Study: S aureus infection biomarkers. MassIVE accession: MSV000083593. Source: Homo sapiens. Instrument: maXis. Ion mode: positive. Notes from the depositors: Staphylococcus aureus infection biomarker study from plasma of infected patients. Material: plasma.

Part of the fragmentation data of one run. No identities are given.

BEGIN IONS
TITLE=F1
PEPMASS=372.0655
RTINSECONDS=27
282.0647 35
222.0488 38
221.0029 101
218.0717 39
211.0555 39
210.0483 404
202.9928 43
197.0357 65
196.0317 999
191.0358 32
162.9980 57
135.0036 37
116.9828 34
104.9925 50
END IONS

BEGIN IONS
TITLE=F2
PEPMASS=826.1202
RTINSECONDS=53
644.0091 27
623.0365 143
622.0302 999
477.9978 26
205.0981 122
203.0488 26
189.0710 28
188.0705 464
146.0585 34
END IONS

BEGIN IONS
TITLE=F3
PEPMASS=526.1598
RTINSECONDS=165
333.0891 331
324.1357 533
307.1107 606
279.1155 242
259.0694 183
201.0649 220
191.0823 246
189.0675 341
175.0848 310
174.0573 884
160.0405 349
147.0916 216
128.0507 201
106.0633 999
END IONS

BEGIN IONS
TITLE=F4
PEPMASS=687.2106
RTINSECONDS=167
331.0760 71
299.1026 143
276.1363 119
269.0615 462
256.1190 430
255.1117 999
248.1370 267
218.0889 69
205.0953 71
156.0900 124
151.9819 330
143.0791 82
106.0641 640
100.0784 72
END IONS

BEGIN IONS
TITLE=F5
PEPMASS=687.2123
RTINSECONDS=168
299.0993 114
276.1339 76
275.1511 59
269.0599 462
256.1195 228
255.1109 999
248.1386 188
233.0908 54
156.0906 150
151.9813 228
148.0406 62
143.0780 80
115.0840 104
106.0635 575
END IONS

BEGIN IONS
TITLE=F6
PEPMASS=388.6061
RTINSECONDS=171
259.0723 236
241.0324 221
213.0660 222
201.0635 339
185.0715 157
177.0324 262
173.0702 119
160.0406 999
151.9801 240
122.0251 147
115.0872 596
114.0354 466
106.0642 385
100.0745 307
END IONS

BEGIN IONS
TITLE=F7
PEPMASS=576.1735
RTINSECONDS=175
411.2181 214
410.2161 899
389.1133 362
372.0975 420
349.1193 301
331.1045 181
324.1351 224
307.1097 277
295.1251 195
294.1200 999
268.1426 246
258.0749 178
240.0699 195
106.0619 193
END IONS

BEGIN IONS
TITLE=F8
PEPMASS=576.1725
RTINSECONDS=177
411.2211 165
410.2144 600
389.1117 281
372.0951 524
350.1161 217
349.1151 290
324.1366 254
295.1226 139
294.1204 999
268.1408 173
258.0738 167
216.0615 133
174.0561 162
106.0621 152
END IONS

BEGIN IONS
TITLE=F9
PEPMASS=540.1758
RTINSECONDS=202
333.0880 768
264.0953 238
259.0703 546
249.0887 198
241.0583 178
233.0914 167
223.1054 162
206.0791 285
201.0642 459
200.0362 280
178.0841 348
173.0705 202
160.0407 436
106.0634 999
END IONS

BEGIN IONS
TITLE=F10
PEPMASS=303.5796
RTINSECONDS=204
265.0467 169
207.0665 350
206.0807 174
199.0377 228
189.0545 508
188.0699 126
183.0431 156
171.0423 214
160.0426 999
153.0303 128
142.0288 218
115.0390 126
114.0358 993
106.0612 299
END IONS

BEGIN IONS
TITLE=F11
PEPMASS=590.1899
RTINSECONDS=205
518.2004 162
469.2231 159
468.2218 496
432.1086 159
431.1028 250
430.1006 691
387.1624 274
353.1287 263
352.1261 999
326.1475 175
315.1424 329
271.0692 288
270.1193 413
199.0461 187
END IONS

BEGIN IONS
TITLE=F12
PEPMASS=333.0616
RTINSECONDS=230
284.1082 63
283.1082 177
256.1125 68
255.1103 325
242.1030 130
241.0961 999
240.0864 292
229.0927 125
227.1199 103
227.0755 129
226.0720 484
225.0616 116
213.0997 256
198.0777 110
END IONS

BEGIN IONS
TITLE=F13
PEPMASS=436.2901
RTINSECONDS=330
394.2663 47
377.2650 285
376.2564 999
376.1980 52
313.1811 35
302.1895 237
302.1436 35
293.1874 109
293.1278 61
292.2048 98
253.1989 34
222.9500 36
209.1277 107
140.0798 51
END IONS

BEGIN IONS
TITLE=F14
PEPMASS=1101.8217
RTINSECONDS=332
440.2116 324
417.2143 244
416.2128 999
398.2024 183
398.1809 149
311.1675 153
270.1444 291
248.1234 499
230.1135 187
169.0950 183
147.0741 318
136.0730 486
129.0988 205
120.0783 412
END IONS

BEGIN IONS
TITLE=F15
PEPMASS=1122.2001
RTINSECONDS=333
702.3411 130
440.2106 201
417.2162 273
416.2120 999
399.2097 105
398.2049 201
270.1436 205
248.1249 507
230.1138 108
173.1270 137
147.0754 388
136.0729 278
129.1026 301
120.0790 631
END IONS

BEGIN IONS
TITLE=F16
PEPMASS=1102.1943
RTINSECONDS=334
440.2154 201
417.2162 227
416.2140 999
398.2037 176
270.1414 165
248.1221 445
230.1147 109
201.1223 83
169.0953 121
147.0763 135
141.1001 99
136.0741 443
129.1012 164
120.0792 371
END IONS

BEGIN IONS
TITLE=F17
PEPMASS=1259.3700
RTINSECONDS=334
440.2121 173
417.2137 198
416.2122 999
398.2042 149
288.1505 98
270.1428 133
249.1259 88
248.1233 385
230.1109 110
229.1175 76
169.0928 109
147.0780 128
136.0735 145
120.0769 153
END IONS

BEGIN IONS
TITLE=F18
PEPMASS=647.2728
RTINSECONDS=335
647.2726 223
443.1784 92
441.1655 107
413.1660 51
331.1281 49
327.1306 121
301.1198 104
300.1418 234
299.1381 999
286.1275 52
285.1150 54
255.1094 84
205.0948 62
190.0857 63
END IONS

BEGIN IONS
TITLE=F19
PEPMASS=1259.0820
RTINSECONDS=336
703.3496 98
702.3373 106
441.2104 92
440.2174 192
422.2004 139
417.2152 270
416.2112 999
398.2016 146
270.1456 108
248.1233 333
169.0965 164
147.0759 189
136.0723 94
129.0997 132
END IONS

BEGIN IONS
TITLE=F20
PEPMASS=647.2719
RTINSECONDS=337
647.2726 106
443.1803 163
442.1672 69
441.1644 153
331.1335 69
327.1342 130
326.1245 75
313.1547 147
300.1456 213
299.1393 999
271.1105 68
255.1129 96
205.0977 121
190.0857 70
END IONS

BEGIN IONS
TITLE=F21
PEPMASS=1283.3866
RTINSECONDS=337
440.2097 180
417.2130 307
416.2159 999
398.2012 118
288.1493 127
270.1439 192
248.1250 371
242.1447 104
230.1115 151
169.0946 160
147.0752 197
136.0768 152
129.1013 91
120.0775 117
END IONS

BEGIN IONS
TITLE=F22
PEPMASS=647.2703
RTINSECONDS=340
647.2716 227
443.1701 88
442.1700 84
441.1537 118
341.1449 133
315.1254 137
314.1626 283
313.1531 999
300.1477 95
299.1391 106
287.1368 99
283.1144 103
255.1118 150
205.0922 129
END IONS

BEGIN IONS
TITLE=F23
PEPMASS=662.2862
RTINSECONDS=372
662.2936 126
457.1933 134
455.1791 138
427.1876 85
341.1508 108
329.1522 56
315.1328 110
314.1566 236
313.1532 999
283.1051 111
255.1111 94
205.0945 80
190.0818 59
184.0721 138
END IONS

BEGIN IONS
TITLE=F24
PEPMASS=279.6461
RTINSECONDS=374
240.0981 144
216.9773 303
198.9669 179
190.9615 334
184.0726 999
181.0266 107
172.9503 142
162.9445 95
154.9401 190
136.9297 184
124.9976 534
118.9183 103
112.9890 122
104.1046 149
END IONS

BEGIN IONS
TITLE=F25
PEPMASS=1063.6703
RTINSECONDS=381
1063.6711 207
546.3447 48
545.3414 263
544.3383 962
543.3226 41
542.3204 130
526.3282 46
522.3454 46
521.3414 263
520.3383 999
502.3279 55
483.2476 55
184.0718 462
104.1054 233
END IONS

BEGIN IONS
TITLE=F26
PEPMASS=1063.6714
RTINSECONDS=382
1063.6711 147
546.3460 46
545.3406 258
544.3381 923
543.3224 117
542.3197 365
526.3263 46
522.3447 46
521.3414 291
520.3381 999
502.3275 51
483.2461 149
184.0717 534
104.1055 317
END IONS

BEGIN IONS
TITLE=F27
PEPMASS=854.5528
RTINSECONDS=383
544.3314 47
543.3256 271
542.3210 999
485.2455 31
484.2529 227
483.2477 997
146.9776 75
104.1059 423
END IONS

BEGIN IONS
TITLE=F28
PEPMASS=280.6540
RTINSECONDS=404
228.9755 152
216.9758 469
198.9669 277
190.9621 253
184.0717 999
180.9559 152
172.9506 222
162.9440 221
154.9416 150
149.0075 170
136.9290 219
124.9974 267
112.9889 230
104.1052 419
END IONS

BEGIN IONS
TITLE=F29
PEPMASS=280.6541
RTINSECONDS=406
228.9745 177
216.9765 329
198.9682 136
190.9615 196
184.0722 999
180.9568 124
172.9513 152
162.9438 287
154.9420 128
149.0199 369
136.9305 225
118.9195 151
104.1045 460
86.0936 168
END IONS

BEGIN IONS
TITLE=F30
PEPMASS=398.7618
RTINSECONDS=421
355.2125 83
339.2206 167
338.2080 167
337.2043 999
331.2121 144
319.1932 294
313.2028 125
239.0903 66
216.9790 75
184.0727 290
163.0136 136
162.9465 58
110.9725 100
86.0968 65
END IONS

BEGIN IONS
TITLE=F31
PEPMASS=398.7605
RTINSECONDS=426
355.2126 59
339.2185 150
338.2046 184
337.2052 999
337.1527 52
331.2139 111
320.2023 107
319.1892 492
313.2013 132
216.9767 112
199.0646 47
184.0716 353
163.0129 193
124.9993 174
END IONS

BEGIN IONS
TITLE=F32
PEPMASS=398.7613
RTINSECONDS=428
339.2185 82
338.2089 161
337.2036 999
331.2085 93
321.2027 64
320.1969 69
319.1935 333
313.2057 144
264.2656 91
216.9781 75
184.0702 173
181.0229 61
163.0132 183
124.9979 78
END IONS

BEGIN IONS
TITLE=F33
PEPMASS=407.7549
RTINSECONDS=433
335.1626 110
334.1691 113
264.2690 265
185.0715 78
185.0096 151
184.0718 999
181.0217 94
170.9906 109
169.0191 85
163.0153 206
157.0146 126
142.9993 74
124.9980 225
86.0976 79
END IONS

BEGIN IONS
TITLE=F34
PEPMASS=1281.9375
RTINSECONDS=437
1281.9238 49
780.5554 24
760.5794 61
759.5732 92
758.5701 215
525.3760 64
524.3692 260
185.0736 46
184.0721 999
104.1060 21
END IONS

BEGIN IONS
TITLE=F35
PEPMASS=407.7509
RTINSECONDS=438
335.1659 95
334.1512 81
265.2725 85
264.2686 404
258.0009 66
191.0017 64
189.0029 75
184.0717 999
181.0224 110
174.9877 60
163.0138 266
131.0028 65
124.9982 229
86.0925 120
END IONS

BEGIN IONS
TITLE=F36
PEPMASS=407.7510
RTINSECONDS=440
335.1665 119
334.1683 140
265.2666 102
264.2671 397
198.0146 63
189.0027 107
185.0765 111
184.9855 70
184.0714 999
174.9874 92
172.9887 118
170.9925 73
163.0142 268
124.9975 261
END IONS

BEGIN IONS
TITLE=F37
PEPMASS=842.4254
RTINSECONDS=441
780.5568 144
597.4741 74
502.3224 148
478.3295 218
478.2910 89
301.0535 175
300.0588 202
299.0606 739
281.0478 153
185.0778 83
184.0726 999
177.1102 97
146.9769 104
101.0622 80
END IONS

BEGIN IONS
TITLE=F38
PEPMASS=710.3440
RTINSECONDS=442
478.3176 48
338.2103 38
337.2059 48
325.0749 54
301.0622 107
300.0621 244
299.0601 999
281.0509 206
195.0464 37
191.0741 48
185.0680 52
184.0715 195
147.0470 67
133.0847 53
END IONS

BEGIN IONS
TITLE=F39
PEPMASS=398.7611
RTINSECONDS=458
355.2119 74
339.2171 130
338.2106 170
337.2032 999
331.2146 176
321.2084 64
320.1876 68
319.1941 339
313.2034 174
264.2660 80
184.0726 451
181.0237 63
163.0144 176
125.0002 199
END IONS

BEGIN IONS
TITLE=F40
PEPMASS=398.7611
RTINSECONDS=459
355.2037 57
339.2171 132
338.2044 169
337.2040 999
331.2177 158
320.1958 111
319.1938 301
313.2054 113
264.2692 85
216.9803 62
184.0731 291
181.0224 76
163.0135 156
125.0002 111
END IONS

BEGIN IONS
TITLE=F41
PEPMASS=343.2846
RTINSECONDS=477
337.2040 43
311.2008 40
265.2797 97
264.2671 771
185.0764 64
185.0561 64
184.0719 999
166.0580 49
150.9711 46
124.9978 383
104.1003 50
98.9843 62
93.0648 43
86.0952 121
END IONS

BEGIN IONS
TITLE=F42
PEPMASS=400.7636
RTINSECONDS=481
339.2170 51
337.2048 127
319.1929 88
264.2647 94
258.0038 43
256.0026 45
255.0041 56
222.0407 50
185.0733 70
184.0723 999
172.0279 35
163.0131 53
124.9967 116
104.1055 40
END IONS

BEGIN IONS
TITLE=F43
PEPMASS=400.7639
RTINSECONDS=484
339.2190 42
337.2042 118
331.2142 36
319.1917 40
274.9904 26
273.0120 47
264.2687 108
262.2544 40
257.9994 39
224.0594 26
185.0756 54
184.0718 999
163.0124 29
124.9994 105
END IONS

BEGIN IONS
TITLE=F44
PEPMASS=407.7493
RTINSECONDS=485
354.2014 83
264.2665 299
227.0371 88
191.0019 77
189.0056 170
185.0083 122
184.0725 999
181.0222 82
176.9823 76
174.9871 180
170.9923 131
169.0135 119
163.0137 344
124.9976 180
END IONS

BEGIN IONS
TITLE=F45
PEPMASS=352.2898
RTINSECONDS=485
266.2727 25
265.2683 123
264.2666 576
236.2335 40
185.0755 85
184.0720 999
124.9977 204
104.1061 25
98.9809 45
86.0953 54
END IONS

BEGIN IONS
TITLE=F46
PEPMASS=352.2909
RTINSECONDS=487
265.2700 97
264.2672 525
236.2357 25
185.0746 88
184.0719 999
124.9980 159
98.9818 21
86.0933 22
END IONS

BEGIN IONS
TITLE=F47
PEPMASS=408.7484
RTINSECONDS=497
283.2510 64
265.2688 88
264.2645 153
198.9994 86
190.9999 82
189.0010 123
186.9996 104
185.0773 82
185.0078 166
184.0723 999
170.9941 90
163.0155 311
124.9973 236
121.1018 66
END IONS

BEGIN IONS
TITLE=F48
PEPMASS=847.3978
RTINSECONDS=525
847.3980 502
235.0962 32
191.0753 37
184.0713 999
147.0448 113
133.0873 21
END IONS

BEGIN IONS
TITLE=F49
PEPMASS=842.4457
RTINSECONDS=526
299.0622 51
235.0962 66
195.0470 27
192.0759 36
191.0727 200
189.0937 60
186.0809 66
185.0748 78
184.0719 999
177.0356 33
148.0438 31
147.0452 352
145.0675 68
104.1085 33
END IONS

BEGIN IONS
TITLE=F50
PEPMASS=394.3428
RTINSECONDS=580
394.3470 999
323.2568 81
322.2523 49
262.2506 44
185.0790 52
184.0718 584
150.0224 68
149.0200 87
134.0929 193
124.9977 105
END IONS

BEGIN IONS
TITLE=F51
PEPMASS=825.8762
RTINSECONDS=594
825.8654 207
349.1757 63
225.0403 86
195.0499 69
191.0692 83
189.0942 75
185.0740 94
184.0699 999
166.0882 74
147.0440 211
146.9796 93
145.0646 111
133.0867 102
125.0008 65
END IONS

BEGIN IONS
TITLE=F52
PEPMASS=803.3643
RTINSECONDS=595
803.3618 51
747.4971 87
746.4856 62
745.4713 95
633.5045 30
623.4971 62
622.4803 82
621.4811 145
465.2293 31
185.0772 62
184.0728 999
147.0469 49
146.9816 214
145.0682 51
END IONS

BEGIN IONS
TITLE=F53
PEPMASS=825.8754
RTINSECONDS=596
825.8748 255
701.3807 72
305.9846 104
225.0458 158
191.0752 119
185.0762 108
184.0719 999
177.1093 71
165.0545 79
147.0460 212
145.0653 80
144.0763 70
133.0840 91
103.0195 83
END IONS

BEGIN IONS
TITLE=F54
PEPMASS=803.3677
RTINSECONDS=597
803.3681 125
747.4980 128
746.5006 51
745.4828 168
623.4940 97
622.4948 73
621.4853 206
601.5177 62
599.4980 71
225.0436 46
184.0712 999
147.9813 49
147.0453 49
146.9809 315
END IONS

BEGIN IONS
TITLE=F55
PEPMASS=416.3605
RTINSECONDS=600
416.3606 136
206.1267 33
205.1282 32
192.1125 37
191.1057 230
177.0882 195
165.0901 36
163.0730 59
159.0833 35
152.0788 193
151.0745 999
150.0670 207
135.0787 33
107.0412 28
END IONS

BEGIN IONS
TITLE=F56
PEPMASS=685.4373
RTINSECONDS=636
685.4341 999
497.2717 8
END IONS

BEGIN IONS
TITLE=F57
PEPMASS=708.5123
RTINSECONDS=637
665.4614 89
664.4567 178
663.4541 530
663.3516 60
608.3930 345
607.3896 896
553.3371 81
552.3267 349
551.3313 999
496.2676 320
495.2652 825
439.2001 218
383.1455 54
184.0731 65
END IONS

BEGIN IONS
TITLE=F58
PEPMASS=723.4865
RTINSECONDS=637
686.4373 241
685.4389 999
664.4572 163
663.4518 163
608.3994 144
607.3890 522
553.3331 48
552.3334 281
551.3317 627
497.2770 54
496.2706 198
495.2692 513
440.2191 73
439.2052 137
END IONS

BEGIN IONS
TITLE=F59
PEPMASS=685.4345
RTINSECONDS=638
685.4354 999
553.3307 6
END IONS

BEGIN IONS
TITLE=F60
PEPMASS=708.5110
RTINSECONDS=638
665.4652 71
664.4547 258
663.4534 425
609.3959 78
608.3947 341
607.3904 878
553.3454 85
552.3303 472
551.3280 999
497.2689 58
496.2694 357
495.2643 815
439.2085 169
383.1371 45
END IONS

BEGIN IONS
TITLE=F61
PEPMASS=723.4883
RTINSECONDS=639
686.4368 200
685.4380 999
685.3331 49
664.4543 134
663.4520 282
609.3986 45
608.3928 223
607.3925 546
553.3364 56
552.3303 258
551.3289 767
496.2695 229
495.2645 650
439.2058 124
END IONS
